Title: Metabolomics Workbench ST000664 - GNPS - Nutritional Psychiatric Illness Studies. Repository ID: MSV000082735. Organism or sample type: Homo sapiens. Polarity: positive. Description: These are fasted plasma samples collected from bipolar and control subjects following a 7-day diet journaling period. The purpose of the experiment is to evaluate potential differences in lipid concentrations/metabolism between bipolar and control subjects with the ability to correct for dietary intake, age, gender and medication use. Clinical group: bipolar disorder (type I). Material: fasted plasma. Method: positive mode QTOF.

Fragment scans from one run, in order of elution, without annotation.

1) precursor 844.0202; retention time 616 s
826.8210 12
826.8064 13
826.7766 23
598.6023 10
576.5063 10
573.4775 24
572.5704 17
571.4481 22
549.4926 18
549.4678 12
547.4655 23
546.5720 30
546.5472 11
544.5433 100
535.4832 30
509.4487 16
250.2513 23
184.0704 19

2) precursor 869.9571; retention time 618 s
855.7242 33
852.8323 24
852.8027 22
852.7557 31
851.7537 35
598.6210 31
598.5939 33
597.4875 38
596.5709 24
575.5231 26
572.5795 100
572.4844 45
570.5516 48
553.5372 25
553.5123 43
552.5145 25
551.4871 24
250.2504 24

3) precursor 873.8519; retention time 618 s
870.9687 10
856.7417 90
838.7341 21
604.5366 6
602.5188 42
601.5198 22
600.5031 98
599.4996 70
578.5187 59
577.5167 45
576.5024 100
575.4991 78
574.4886 60
573.4857 43
313.2749 9
263.2378 10
262.2256 6
261.2224 11

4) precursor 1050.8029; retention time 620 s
196.0398 11
195.0360 100
116.9686 6

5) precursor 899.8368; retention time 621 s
896.9016 10
882.7584 100
864.7500 19
628.5377 11
626.5213 52
625.5171 25
604.5354 64
603.5344 37
602.5193 97
601.5168 69
600.5042 96
599.5016 65
598.4910 14
578.5214 23
577.5184 13
576.5061 42
575.5028 26
339.2906 9

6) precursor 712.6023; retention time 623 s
712.6055 41
369.3506 100
367.3354 34
159.1157 4

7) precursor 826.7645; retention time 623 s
826.7639 100
581.5300 8
580.5302 11
579.5247 7
578.5330 1
578.5142 2
555.5109 5
554.5109 6
553.5013 21
552.4974 29
551.4927 19
550.4901 6
549.4796 2
527.4816 6
526.4810 11
525.4777 9
524.4730 5

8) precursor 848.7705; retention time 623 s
848.7599 42
846.0515 7
831.7395 20
603.5308 46
577.5126 71
577.0731 10
576.8691 4
576.5113 5
575.4982 100
573.6661 4
551.4983 58
551.0209 6
549.4825 97
313.2740 7
265.2531 6
263.2377 5
239.2372 6
237.2219 4

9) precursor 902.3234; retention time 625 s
902.3284 57
898.9191 8
885.7764 10
884.7719 36
628.5416 14
628.5159 12
627.5265 20
613.8873 29
604.5388 31
603.5212 33
602.5172 100
601.5128 44
597.8624 43
581.5268 10
580.5303 59
579.5237 75
578.5226 46
577.5151 13

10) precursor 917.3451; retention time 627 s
917.3413 78
614.8956 10
613.8911 73
612.8840 100
611.8793 16

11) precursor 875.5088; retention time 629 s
872.9820 7
858.7596 45
857.7568 5
840.7508 9
604.5342 24
603.5360 14
602.5191 97
601.5154 100
578.5181 79
577.5146 88
576.5032 87
575.5000 98
574.4910 5
339.2903 5
313.2748 6
265.2537 6
264.2416 4
263.2382 10

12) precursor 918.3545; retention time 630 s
918.3455 67
915.3994 3
614.8963 31
613.8878 100
612.8833 31
611.9116 5

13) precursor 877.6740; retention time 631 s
874.9847 4
860.7661 29
842.7576 4
606.5457 8
605.5425 8
604.5290 78
603.5262 89
602.5202 45
601.5173 9
581.5381 4
580.5298 59
579.5245 78
578.5167 100
577.5108 86
576.5045 47
575.4974 14
553.5089 4

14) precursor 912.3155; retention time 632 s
912.3130 100
895.7672 4
894.8651 6
627.5348 2
625.5258 4
614.6168 1
613.8879 3
613.5210 4
612.8806 6
611.8789 12
610.8681 18
609.8635 27
608.8572 25
607.8492 21
606.8505 2
591.5339 18
269.2281 1
203.1803 1

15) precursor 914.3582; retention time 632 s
896.8792 3
895.8657 5
617.5458 3
613.8887 20
612.8829 45
611.8798 78
610.8741 100
609.8661 97
608.8600 10
592.5391 7

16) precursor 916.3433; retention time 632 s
916.3376 100
614.8938 2
613.8913 22
612.8855 57
611.8796 64
610.8683 8

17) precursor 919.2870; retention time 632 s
615.8956 8
614.8953 100
613.8917 60
612.8852 6

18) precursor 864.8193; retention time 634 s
847.7737 9
605.5397 24
604.5371 18
593.5381 12
592.5397 8
591.5252 100
590.5205 77
589.5184 25
579.5248 54
578.5203 49
577.5113 58
576.5045 38
575.5018 12
567.5229 40
566.5216 34
565.5103 94
564.5045 76
563.5007 38

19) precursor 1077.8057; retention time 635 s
1077.7964 100
883.7613 40
882.7523 8
195.0363 82
116.9675 4

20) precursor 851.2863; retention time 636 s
579.5320 3
578.5203 53
577.5157 100
552.5045 39
551.5009 79
549.4872 5
239.2367 4

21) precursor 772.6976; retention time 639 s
772.6927 100
370.3567 3
369.3368 2
344.1990 8
343.2012 12
184.0749 2
100.1116 39
83.0843 1

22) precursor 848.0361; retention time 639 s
830.8101 28
830.7349 28
602.5217 47
577.5510 27
577.5128 19
576.5145 100
575.4903 30
574.5901 61
574.4847 52
573.4799 24
552.5082 36
551.5081 23
550.5082 59
550.4911 55
549.4887 57
549.4730 24
548.4767 63
547.4668 34

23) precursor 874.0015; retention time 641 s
856.8646 12
856.8069 24
856.7494 47
602.5207 21
601.5213 47
600.6076 19
600.5015 62
599.5218 13
599.4902 28
578.5218 25
577.5092 15
576.5069 100
575.5082 95
574.5955 69
574.4935 25
573.4864 20
369.3493 30
252.2670 11

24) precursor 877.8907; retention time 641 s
874.9851 7
860.7766 17
606.5494 10
605.5518 5
604.5346 92
603.5312 67
580.5347 35
579.5327 23
578.5182 100
577.5150 81
576.5050 39
575.5022 24
266.2560 3
265.2527 6

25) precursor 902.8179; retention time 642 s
902.8089 76
899.9177 6
885.7866 30
867.7768 5
629.5471 23
605.5443 57
605.1415 7
603.5292 100
601.5145 64
577.5164 15
575.5008 9
339.2888 6
265.2522 7
263.2366 5

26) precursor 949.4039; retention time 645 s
949.4019 100
645.9410 15
644.9421 41
643.9303 3
631.5500 2
629.5590 2
629.5410 2
627.5297 4
613.8940 9
612.9149 2
612.8843 19
605.5529 1
603.5379 2
603.4863 2
601.5240 2
577.5000 1

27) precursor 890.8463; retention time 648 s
873.7885 6
617.5499 28
605.5490 13
603.5337 62
593.5490 12
591.5334 100
589.5184 21
577.5186 23

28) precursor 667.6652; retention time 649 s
370.3560 100
369.3523 77
161.1333 4
147.1175 4

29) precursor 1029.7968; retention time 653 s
1029.8013 100
969.8032 12
909.7929 8
883.7735 3
605.5594 3
603.5630 3
195.0363 76
116.9681 3

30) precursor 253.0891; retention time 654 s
253.0922 10
195.0371 100
134.9792 6
116.9689 82
114.9523 3
88.9376 4
59.0636 44
